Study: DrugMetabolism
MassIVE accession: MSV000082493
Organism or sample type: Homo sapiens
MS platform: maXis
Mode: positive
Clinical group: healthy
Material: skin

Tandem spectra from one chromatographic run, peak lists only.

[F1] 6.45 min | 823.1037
599.434 159
425.309 172
407.309 127
349.255 241
292.220 127
291.713 117
291.213 318
262.192 274
234.176 166
233.174 860
204.150 284
195.148 238
175.129 999
166.126 323
157.119 299
137.103 596
117.085 931
115.069 365
108.081 446
101.091 202
99.076 277
87.040 172

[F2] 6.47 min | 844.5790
844.580 999
843.064 41
842.594 60
842.253 41
842.091 48
841.645 46
841.596 27
795.549 18
737.489 22
679.457 24
505.333 18
389.256 30
349.263 22
302.208 24
291.216 23
262.195 23
233.175 31
215.136 18
214.134 22
195.144 28
157.115 47
117.086 34

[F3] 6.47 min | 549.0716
547.442 229
431.256 179
337.109 240
291.210 179
239.238 184
238.222 234
233.169 714
204.153 491
195.147 179
175.129 999
174.067 357
166.130 301
157.114 290
141.124 184
137.102 625
117.087 965
115.071 357
108.081 887
100.074 218
99.073 262
87.037 246
77.056 223

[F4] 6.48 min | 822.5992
425.311 121
367.271 125
349.260 262
320.737 141
320.238 221
291.216 629
262.194 555
233.174 999
204.152 618
195.147 302
176.134 127
175.130 941
173.114 146
166.124 417
157.118 289
137.103 426
117.086 862
115.070 412
108.081 417
101.090 248
99.075 236
87.038 250

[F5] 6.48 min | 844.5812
844.581 999
842.602 87
842.211 13
842.105 42
841.597 29
841.100 28
834.113 15
795.549 16
737.505 20
679.460 32
563.377 31
545.366 16
448.293 15
447.293 23
389.257 27
301.696 14
233.174 23
187.126 15
175.130 41
157.120 14
117.087 15
87.039 19

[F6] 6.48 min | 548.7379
545.404 122
493.987 73
483.346 92
367.261 78
337.101 145
311.235 84
291.217 100
289.198 71
233.173 260
195.141 205
175.129 917
166.123 103
157.118 144
137.100 207
118.091 113
117.086 861
115.069 188
108.080 999
101.090 166
99.075 262
87.037 368
79.059 145

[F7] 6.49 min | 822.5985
407.299 160
367.270 141
349.257 186
320.237 150
309.223 105
291.718 136
291.215 577
262.194 545
234.177 114
233.173 995
204.152 422
195.145 230
175.130 999
166.125 402
157.117 252
137.103 429
117.086 767
115.070 348
108.081 331
101.090 211
99.075 244
87.037 188

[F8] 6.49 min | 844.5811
844.579 999
842.599 54
842.265 11
842.102 90
841.594 20
841.091 18
679.456 11
563.377 26
505.334 10
447.294 21
389.248 16
331.228 11
273.183 12
244.162 16
233.173 24
215.144 21
185.115 12
175.132 16
117.086 13
115.071 12
101.091 10
99.074 14

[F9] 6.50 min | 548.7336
545.390 63
541.383 79
484.354 66
337.103 168
309.222 96
291.216 74
233.170 282
204.149 107
175.130 348
167.103 71
166.123 173
159.138 75
157.119 265
137.103 330
118.089 84
117.085 679
115.069 253
108.080 999
101.092 112
99.074 108
87.037 207
79.059 132

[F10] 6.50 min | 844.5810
844.580 999
842.603 90
842.100 81
841.596 18
841.103 17
795.537 8
737.500 9
679.459 11
621.419 11
563.374 8
447.291 12
389.255 7
302.209 13
273.187 12
244.164 7
233.171 9
215.143 10
186.124 8
175.129 8
117.086 14
101.090 7
99.076 9

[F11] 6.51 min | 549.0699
483.349 113
425.313 78
383.124 58
367.269 93
349.259 110
337.108 69
309.228 65
234.175 85
233.173 404
176.131 56
175.129 685
173.123 83
166.127 168
157.119 130
137.102 704
133.081 63
118.089 87
117.086 999
115.072 270
108.080 639
99.075 236
87.038 240

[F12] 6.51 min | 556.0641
553.459 241
505.344 278
447.292 413
389.246 331
273.180 281
262.192 265
253.846 218
233.173 437
215.148 738
195.149 490
186.122 324
175.129 999
166.125 553
157.108 258
146.111 258
137.103 579
117.087 612
115.073 328
108.081 810
99.073 232
87.038 294
81.028 420

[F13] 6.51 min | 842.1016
842.099 999
840.589 111
796.550 111
795.545 169
738.506 167
735.502 119
679.456 218
621.421 162
563.383 167
505.335 176
448.283 175
447.293 162
389.247 197
331.220 138
273.185 181
244.161 116
233.170 219
186.120 150
175.129 380
117.086 351
115.069 110
99.072 116

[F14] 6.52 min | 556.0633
553.450 224
447.291 197
389.250 206
291.214 135
235.162 125
233.172 288
224.169 302
215.146 227
196.135 253
195.803 285
186.119 380
175.130 391
166.124 403
157.119 218
157.098 141
137.102 579
117.087 999
115.070 191
108.081 725
99.075 182
87.040 195
81.025 197

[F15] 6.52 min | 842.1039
842.102 999
833.593 274
679.462 275
621.418 249
563.385 219
506.341 145
505.344 307
447.295 331
389.251 244
331.206 186
302.706 183
302.204 148
273.185 232
244.162 147
233.171 310
215.141 354
206.136 153
186.120 369
175.128 516
157.099 153
117.087 213
115.073 198

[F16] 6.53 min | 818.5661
541.398 103
483.352 107
425.313 130
367.268 118
349.258 157
320.238 120
291.216 444
262.195 389
233.174 992
204.151 374
195.146 170
175.130 999
166.125 438
159.134 114
157.119 413
137.103 419
117.086 919
115.070 321
108.081 520
101.090 198
99.075 290
87.038 217

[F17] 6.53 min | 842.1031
842.105 999
839.639 147
796.546 108
795.541 233
737.499 202
680.461 193
679.468 213
621.422 200
563.377 295
505.335 249
447.292 218
389.246 170
302.207 114
273.185 309
244.163 138
215.141 213
186.121 328
175.131 206
157.121 113
117.085 260
115.069 147
99.074 166

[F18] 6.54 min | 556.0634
554.439 322
553.434 344
448.294 171
447.289 208
389.249 205
273.209 164
233.173 651
215.147 379
195.804 262
195.153 169
186.122 169
185.109 180
175.129 653
166.124 441
157.117 195
137.102 746
117.086 804
115.070 469
108.081 999
99.076 199
87.038 208
81.027 221

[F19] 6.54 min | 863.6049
834.089 378
833.597 390
737.503 460
679.464 302
621.420 468
563.378 439
505.333 588
447.291 470
389.253 595
331.225 662
302.711 317
302.206 500
291.210 300
273.186 597
244.165 999
233.173 443
215.141 603
186.120 970
175.131 958
157.120 472
117.086 439
101.091 309

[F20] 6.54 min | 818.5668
483.353 133
425.309 127
378.279 113
367.268 99
349.256 137
320.238 116
291.215 446
262.195 402
233.173 893
204.152 371
195.146 236
175.130 999
166.125 340
159.134 115
157.119 293
137.103 426
117.085 587
115.070 294
108.081 519
101.090 191
99.074 270
87.038 288

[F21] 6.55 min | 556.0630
554.449 240
553.448 335
505.339 287
448.294 196
447.291 331
389.251 175
291.215 172
244.168 235
233.173 401
215.147 460
195.801 350
186.120 468
176.788 209
175.128 367
166.124 526
137.104 669
117.087 739
115.069 231
108.080 999
99.075 249
87.037 167
81.023 212

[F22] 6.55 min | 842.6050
842.603 999
841.090 163
840.658 120
839.634 95
795.533 120
737.499 166
679.460 133
621.420 226
563.378 229
505.338 251
447.301 171
389.252 222
331.230 111
302.207 134
273.186 151
233.172 163
215.144 152
186.121 348
175.128 179
117.084 126
101.092 209
87.040 94

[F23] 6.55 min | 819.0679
483.353 99
425.308 138
367.270 103
349.256 131
320.237 142
291.216 425
262.194 368
233.173 958
204.151 379
200.120 90
195.147 199
175.130 999
166.124 310
159.135 134
157.119 285
137.102 373
117.086 722
115.070 323
108.081 377
101.090 270
99.074 319
87.038 166

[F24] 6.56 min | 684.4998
542.392 72
425.308 126
367.266 98
367.145 109
366.137 118
349.256 180
291.214 485
234.175 92
233.173 553
204.152 121
195.149 135
175.130 999
166.124 390
159.135 93
157.116 298
137.104 409
117.086 868
115.070 351
108.081 313
101.090 171
99.075 373
87.039 230

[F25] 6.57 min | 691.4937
689.497 251
679.461 220
506.335 162
505.335 253
447.296 260
429.276 166
398.280 192
291.215 286
244.163 152
233.170 441
215.146 249
186.120 319
177.113 169
175.132 631
166.125 504
137.103 839
117.087 593
115.071 335
108.082 999
101.089 378
99.076 171
87.038 324

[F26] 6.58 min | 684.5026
367.137 106
366.140 138
349.259 84
307.262 72
291.212 116
262.195 149
234.176 66
233.173 541
195.145 75
186.122 128
176.132 127
175.129 894
166.125 240
159.134 88
157.117 140
137.103 327
117.086 999
115.070 159
108.080 598
101.091 88
99.075 261
87.038 100

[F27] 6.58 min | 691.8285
689.512 270
679.461 279
545.367 233
505.323 244
447.292 386
291.216 353
273.191 213
244.162 378
235.158 195
233.173 999
224.170 263
215.148 345
195.148 496
175.129 759
166.125 536
157.118 305
137.100 285
117.085 920
108.080 595
99.074 230
87.038 220
81.025 217

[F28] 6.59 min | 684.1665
407.303 83
366.145 77
365.136 130
349.264 129
291.217 231
262.195 89
234.176 85
233.174 522
204.152 180
195.145 159
176.131 106
175.130 946
166.125 400
157.119 178
137.103 585
118.090 118
117.086 999
115.069 338
108.081 569
101.091 197
99.073 214
87.039 92

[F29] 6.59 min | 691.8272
505.334 262
447.295 563
411.358 190
273.186 368
234.174 402
233.173 578
224.167 270
215.152 296
195.801 561
195.148 472
175.130 886
166.126 604
157.120 221
157.102 195
156.098 200
137.104 438
117.086 999
115.070 279
108.078 677
101.092 243
99.075 337
87.038 318

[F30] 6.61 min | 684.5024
483.357 98
425.318 93
407.304 101
367.141 93
291.216 196
262.194 90
233.173 472
224.169 91
204.152 135
195.146 141
176.134 93
175.129 859
166.125 347
159.134 88
157.118 169
137.102 315
117.086 999
115.070 309
108.080 632
101.090 120
99.075 245
87.038 145
